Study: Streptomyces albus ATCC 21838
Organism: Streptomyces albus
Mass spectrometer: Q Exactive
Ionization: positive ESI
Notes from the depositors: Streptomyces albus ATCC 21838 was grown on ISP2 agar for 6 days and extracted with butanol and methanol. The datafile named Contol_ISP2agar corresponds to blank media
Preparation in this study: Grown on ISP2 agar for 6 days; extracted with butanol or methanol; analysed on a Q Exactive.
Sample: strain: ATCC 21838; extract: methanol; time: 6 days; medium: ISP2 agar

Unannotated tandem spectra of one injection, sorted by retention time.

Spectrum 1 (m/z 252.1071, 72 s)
80.9457:3 98.9559:6 116.9664:86 130.9820:13 136.0615:9 136.0758:2 142.9812:3 155.0177:4 156.9977:2 171.0130:21 172.9921:5 173.0287:87 185.0288:6 187.0444:17 195.0494:6 199.0442:5 200.9184:7 209.0651:5 225.0595:2 227.0754:20 228.9128:7 229.0913:100

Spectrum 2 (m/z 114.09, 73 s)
86.0608:1 90.9482:91 91.0577:7 96.0812:4 108.9585:6 114.0916:100

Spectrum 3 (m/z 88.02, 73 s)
85.8857:13 86.0068:100 88.0222:98

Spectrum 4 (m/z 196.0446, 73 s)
80.9455:6 98.9559:9 116.9664:100 130.9819:4 139.9821:12 142.9818:2 153.9977:4 171.0130:6 173.0287:37 196.0450:2

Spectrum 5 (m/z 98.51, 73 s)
80.9457:15 81.0343:1 81.0704:5 87.0046:100 90.9482:9 96.0098:9

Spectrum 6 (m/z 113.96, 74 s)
86.0608:1 90.9482:100 91.0577:6 96.0812:5 108.9585:7 113.9639:53

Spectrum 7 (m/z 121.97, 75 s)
80.9456:95 98.9560:23 116.9664:100

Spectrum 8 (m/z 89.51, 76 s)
87.0046:100 87.5057:3

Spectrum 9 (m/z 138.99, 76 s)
83.0499:2 84.0632:1 93.0703:3 95.0496:2 95.0860:2 97.9597:15 114.9711:3 115.9702:100 116.9721:5 121.0286:19 121.0651:2 121.1012:3

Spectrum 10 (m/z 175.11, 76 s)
86.0969:100 88.0222:3 116.0708:2 129.1023:18 130.0324:3 132.1019:32 133.9269:2 151.9378:2

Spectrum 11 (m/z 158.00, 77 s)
84.9602:1 97.0080:29 102.0917:9 106.9923:95 111.9685:6 125.0026:100 129.9796:1 158.0035:6

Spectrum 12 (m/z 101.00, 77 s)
82.9426:9 83.0497:100 89.0026:20 98.0077:6

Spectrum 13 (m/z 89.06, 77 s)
87.0046:100

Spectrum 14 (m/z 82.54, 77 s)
80.0348:100 80.1564:10

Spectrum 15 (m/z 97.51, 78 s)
86.0074:100 88.0396:5 90.9483:37

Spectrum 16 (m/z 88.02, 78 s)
82.1007:13 85.0071:13 86.0033:100 88.0221:77

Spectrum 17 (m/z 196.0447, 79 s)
80.9455:6 98.9560:7 116.9664:100 130.9822:4 139.9820:12 142.9819:2 144.9615:3 153.9978:4 171.0131:6 173.0287:39 196.0448:1

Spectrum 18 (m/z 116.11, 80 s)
84.0631:7 88.0762:5 90.0138:4 92.9484:26 93.0371:100 97.9599:5 98.0685:7 116.1074:45

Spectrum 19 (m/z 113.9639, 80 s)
86.0607:3 90.9482:100 91.0580:6 96.0812:4 108.9586:6 113.9640:55

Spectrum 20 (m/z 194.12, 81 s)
82.9339:12 107.0496:3 113.9640:3 114.9711:33 118.1606:1 118.9548:2 135.0441:33 137.9869:2 141.9703:58 142.1533:2 142.9785:6 147.9561:3 152.9629:4 156.9574:6 170.9136:2 170.9730:71 171.0335:10 188.9248:7 194.1175:100

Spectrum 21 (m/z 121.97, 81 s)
80.9456:92 98.9560:24 116.9664:100

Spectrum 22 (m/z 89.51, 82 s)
87.0046:100 87.5055:3

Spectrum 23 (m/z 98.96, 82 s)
80.9456:51 81.0705:31 87.0046:100 88.0047:11 90.9484:9 96.0099:8 97.0100:5

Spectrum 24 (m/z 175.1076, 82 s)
86.0970:100 88.0220:3 129.1023:18 130.0320:3 132.1019:33 133.9271:1 151.9379:2

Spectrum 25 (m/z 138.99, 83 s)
83.0498:3 93.0704:3 95.0496:2 95.0860:2 97.0652:2 97.9598:12 113.9643:2 114.9710:3 115.9703:100 116.9728:4 121.0286:19 121.0478:3 121.1012:2

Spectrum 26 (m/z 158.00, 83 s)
84.9602:1 86.0967:1 97.0080:30 102.0917:21 106.9923:98 111.9685:11 125.0026:100 129.9791:1 139.9634:1 158.0030:2

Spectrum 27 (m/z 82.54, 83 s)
80.0350:100 80.5350:11 82.5377:9

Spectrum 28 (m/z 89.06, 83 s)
87.0046:100 89.0603:3

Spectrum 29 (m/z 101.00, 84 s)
82.0116:2 82.8742:2 82.9424:9 83.0497:100 84.0894:2 89.0025:27 90.0011:2 98.0075:7

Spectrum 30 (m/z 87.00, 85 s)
87.0046:95 87.0446:100 87.0921:6 87.1002:4

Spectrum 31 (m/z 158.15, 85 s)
87.1007:1 97.0080:24 98.9756:1 102.0917:25 106.9923:82 111.9686:4 125.0027:79 158.1540:100

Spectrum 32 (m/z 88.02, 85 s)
86.0073:29 88.0221:100

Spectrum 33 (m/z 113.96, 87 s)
86.0605:3 90.9482:100 91.0579:6 96.0811:5 108.9587:6 113.9639:56

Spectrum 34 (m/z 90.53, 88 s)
84.4486:6 87.5059:28 88.0047:100 88.0236:53

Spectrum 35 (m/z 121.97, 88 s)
80.9456:89 98.9561:24 116.9665:100

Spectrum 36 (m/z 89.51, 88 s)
87.0046:100 87.5058:3

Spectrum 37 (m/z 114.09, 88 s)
86.0605:1 90.9482:96 91.0578:6 96.0812:4 100.9438:1 108.9588:7 114.0916:100

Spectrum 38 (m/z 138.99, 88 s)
83.0497:3 93.0703:2 97.9597:12 114.9714:3 115.9702:100 116.9728:3 121.0286:15 121.0479:3 121.1012:2

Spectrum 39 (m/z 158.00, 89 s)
97.0080:24 102.0919:15 106.9923:89 111.9684:5 113.9639:1 116.9666:1 125.0027:100 130.1060:1 158.0031:5

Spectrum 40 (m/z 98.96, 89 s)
80.9456:45 81.0705:30 87.0046:100 88.0046:12 90.9482:11 96.0098:8 97.0099:2 98.9560:10

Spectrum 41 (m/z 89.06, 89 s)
87.0046:100

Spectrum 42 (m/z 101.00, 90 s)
80.9458:3 82.9426:10 83.0133:2 83.0497:100 89.0025:24 93.9731:2 98.0076:8

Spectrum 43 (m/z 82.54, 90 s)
80.0351:100

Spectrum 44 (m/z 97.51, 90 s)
86.0076:100 88.9529:19 90.9482:30

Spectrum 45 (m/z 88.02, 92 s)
86.0032:13 86.0069:100 88.0221:86

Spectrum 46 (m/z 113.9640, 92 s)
86.0607:1 90.9482:100 91.0578:8 96.0812:6 100.9435:1 108.9585:6 113.9639:64

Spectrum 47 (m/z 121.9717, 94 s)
80.9457:95 98.9561:23 116.9664:100

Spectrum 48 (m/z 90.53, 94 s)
84.9461:7 88.0048:100 88.0237:53

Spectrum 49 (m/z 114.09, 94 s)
86.0604:1 90.9482:91 91.0579:6 96.0812:4 97.0651:1 108.9586:6 114.0916:100

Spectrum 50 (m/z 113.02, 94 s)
85.0652:4 95.0132:11 95.0496:12 95.0860:17 113.0236:100

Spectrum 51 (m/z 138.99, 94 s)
81.0707:1 83.0498:3 93.0703:3 95.0859:2 97.0653:2 97.9599:13 111.0444:2 114.9709:3 115.9702:100 116.9725:3 121.0286:16 121.0476:5 121.1013:2

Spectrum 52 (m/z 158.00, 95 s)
87.1002:1 97.0080:30 102.0918:10 106.9923:99 111.9685:8 113.9643:1 125.0026:100 129.9791:1 158.0037:3

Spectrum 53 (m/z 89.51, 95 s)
87.0046:100 87.5057:2

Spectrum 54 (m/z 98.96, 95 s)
80.9456:50 81.0704:25 87.0046:100 88.0048:12 90.9481:9 96.0094:8 97.0100:5 98.9561:11

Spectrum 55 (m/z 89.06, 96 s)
86.0039:1 87.0046:100 89.0602:3

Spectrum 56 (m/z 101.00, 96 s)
82.0116:2 82.9423:13 83.0497:100 89.0025:26 90.0013:4 98.0076:7

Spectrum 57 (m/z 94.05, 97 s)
80.0350:56 82.0144:100

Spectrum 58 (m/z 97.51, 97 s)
86.0073:100 88.9146:6 88.9530:11 90.9483:27 95.0125:5

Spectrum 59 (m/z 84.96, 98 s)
82.9919:1 84.9603:100

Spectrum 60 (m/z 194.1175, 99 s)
82.9336:10 100.0131:1 100.9447:1 107.0493:2 113.9639:2 114.9711:6 116.9665:2 118.9543:2 135.0441:40 141.9704:49 142.9796:7 147.9574:2 152.9624:7 156.9576:7 170.9142:1 170.9730:66 171.0329:2 188.9247:3 194.1176:100
